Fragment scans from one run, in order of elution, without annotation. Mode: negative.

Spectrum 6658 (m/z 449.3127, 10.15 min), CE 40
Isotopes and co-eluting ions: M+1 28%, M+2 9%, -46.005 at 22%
301.7757:100 301.8092:78 178.1015:65 87.0699:56 235.8007:54 112.8797:53

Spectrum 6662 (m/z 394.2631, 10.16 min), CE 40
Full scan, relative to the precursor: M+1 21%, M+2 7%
61.9870:100 301.7975:32 59.0126:31 312.1695:22 95.8582:19 343.1414:17 288.0005:16 89.9876:15

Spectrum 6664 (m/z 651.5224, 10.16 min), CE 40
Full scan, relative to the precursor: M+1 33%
59.0126:100 91.9346:19 301.7804:18 579.6298:18 531.4069:16 65.0115:14 87.8918:14

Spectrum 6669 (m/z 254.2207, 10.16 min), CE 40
254.2204:100 61.9874:7 83.1520:6

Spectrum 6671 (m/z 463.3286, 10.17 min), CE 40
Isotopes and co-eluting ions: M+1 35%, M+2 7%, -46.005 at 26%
59.0125:100 301.8050:5 301.7696:4 70.4463:4 53.3143:4 292.4157:3 312.4119:3 187.4836:3 198.5360:3 101.1872:3 251.6012:3 285.4779:3

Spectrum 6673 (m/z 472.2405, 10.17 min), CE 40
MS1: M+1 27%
61.9870:100 301.7732:25 301.8095:18 120.9702:17 380.3173:15

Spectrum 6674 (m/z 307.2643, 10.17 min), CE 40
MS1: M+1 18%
307.2639:100 59.0130:18 301.7816:14 61.9872:10

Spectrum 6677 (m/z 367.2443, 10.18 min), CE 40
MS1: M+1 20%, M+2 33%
96.9579:100 92.9408:87 345.8575:87 301.8071:85 59.0124:67

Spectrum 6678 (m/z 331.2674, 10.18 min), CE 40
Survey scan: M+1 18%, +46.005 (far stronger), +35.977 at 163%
331.2677:100 313.2570:20 295.2481:14 114.9511:6 76.0588:5 166.1525:5 66.8958:5

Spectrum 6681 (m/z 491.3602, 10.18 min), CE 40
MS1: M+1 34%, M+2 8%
301.7994:100 159.7499:69 109.5190:68 50.4277:64 155.3217:62

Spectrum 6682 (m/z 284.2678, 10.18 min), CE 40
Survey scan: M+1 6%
284.2677:100 61.9873:6 77.6400:5 84.8516:4 89.7241:4 216.8499:4 58.7708:3

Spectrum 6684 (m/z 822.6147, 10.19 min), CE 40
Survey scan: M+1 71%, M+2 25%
61.9872:100 573.0648:7 64.0781:6 285.8884:6 799.1052:6 86.0283:6 650.0020:6 84.0043:5

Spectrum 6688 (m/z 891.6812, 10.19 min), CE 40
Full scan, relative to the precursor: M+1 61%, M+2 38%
301.8023:100 741.6123:81 831.6585:46 699.5601:41 140.8893:20 209.8247:17 69.0518:16

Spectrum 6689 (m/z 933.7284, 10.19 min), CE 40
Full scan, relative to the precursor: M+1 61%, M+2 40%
741.6087:100 301.7898:35 873.7032:30 216.9796:18 158.0994:16 554.5553:15

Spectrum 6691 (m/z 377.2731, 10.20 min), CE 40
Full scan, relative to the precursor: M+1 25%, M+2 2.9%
301.7952:100 132.6123:35 215.6174:34 101.4744:32 98.6328:32 60.1807:32 212.1862:31 75.4213:31 101.5639:30 170.6654:29

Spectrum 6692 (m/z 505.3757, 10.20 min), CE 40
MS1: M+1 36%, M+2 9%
59.0125:100 445.3538:8 301.7769:7 301.8181:4 331.2640:3 129.0761:2 305.9238:2

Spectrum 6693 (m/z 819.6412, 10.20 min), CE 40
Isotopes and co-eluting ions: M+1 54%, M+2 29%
627.5219:100 301.7822:44 759.6184:41 59.0127:29 562.9310:11 190.8693:11 464.3982:10 60.0096:10

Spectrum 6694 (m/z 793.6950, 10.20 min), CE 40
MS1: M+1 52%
59.0126:100 301.7996:19 61.9873:12 226.0845:12 649.3165:11 422.9098:9 347.0970:9

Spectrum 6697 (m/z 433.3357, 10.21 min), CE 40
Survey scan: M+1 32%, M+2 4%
59.0126:100 301.7971:37 283.2646:16 189.1460:12 55.9193:11 107.0810:10

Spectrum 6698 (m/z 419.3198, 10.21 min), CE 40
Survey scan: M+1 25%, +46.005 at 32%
301.7817:100 59.0128:77 337.2388:29 61.9870:24 141.0164:22 282.1261:20 200.8230:19 277.9721:19

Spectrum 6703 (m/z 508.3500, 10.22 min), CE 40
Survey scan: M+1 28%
61.9872:100 301.8033:41 59.0125:37 412.8460:26 301.7699:25 339.7859:25 72.9124:21

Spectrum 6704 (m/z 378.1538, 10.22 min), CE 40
61.9872:100 378.1536:69 293.1786:47 220.1476:44 236.1062:40 301.7971:39 221.1546:37 326.3569:19 150.1403:17 60.0916:17

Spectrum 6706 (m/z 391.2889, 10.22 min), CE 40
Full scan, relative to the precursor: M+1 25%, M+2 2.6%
59.0125:100 331.2678:2 301.7813:1

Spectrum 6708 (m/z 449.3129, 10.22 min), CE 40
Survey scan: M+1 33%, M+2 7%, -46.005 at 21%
423.4380:100 61.9872:89 155.8368:88 185.9213:83

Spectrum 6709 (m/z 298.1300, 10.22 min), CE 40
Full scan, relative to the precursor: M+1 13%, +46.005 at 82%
184.0428:100 60.9737:32 166.0323:16 182.0276:7 164.0173:7 157.9904:6

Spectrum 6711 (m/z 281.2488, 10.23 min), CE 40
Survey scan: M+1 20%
281.2484:100 68.9306:1

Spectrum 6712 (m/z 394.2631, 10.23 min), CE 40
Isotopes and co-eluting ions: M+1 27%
61.9870:100 301.8043:24 309.1763:19 312.1752:17 170.9527:15 245.8255:14

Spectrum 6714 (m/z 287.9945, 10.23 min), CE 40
59.0125:100 227.9737:8 113.7905:5 92.6973:5 54.4028:4

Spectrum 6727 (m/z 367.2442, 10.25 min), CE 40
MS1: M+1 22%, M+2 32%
136.5889:100 121.3238:95 362.3546:93 76.1540:91 230.5980:89 97.3195:88 84.5774:87 122.8630:86 91.5393:78

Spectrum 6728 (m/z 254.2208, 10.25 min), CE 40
254.2205:100 242.0095:8 143.8559:7 205.3360:7 62.2300:7

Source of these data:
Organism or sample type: Homo sapiens
Acquired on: Thermo Q Exactive HF hybrid Orbitrap
Preparation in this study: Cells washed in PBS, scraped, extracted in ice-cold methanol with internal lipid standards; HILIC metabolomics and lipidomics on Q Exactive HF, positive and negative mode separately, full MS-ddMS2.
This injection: time: 4 days; material: A549 cells; strain: A549; treatment: mock infection (DMEM only)
Project: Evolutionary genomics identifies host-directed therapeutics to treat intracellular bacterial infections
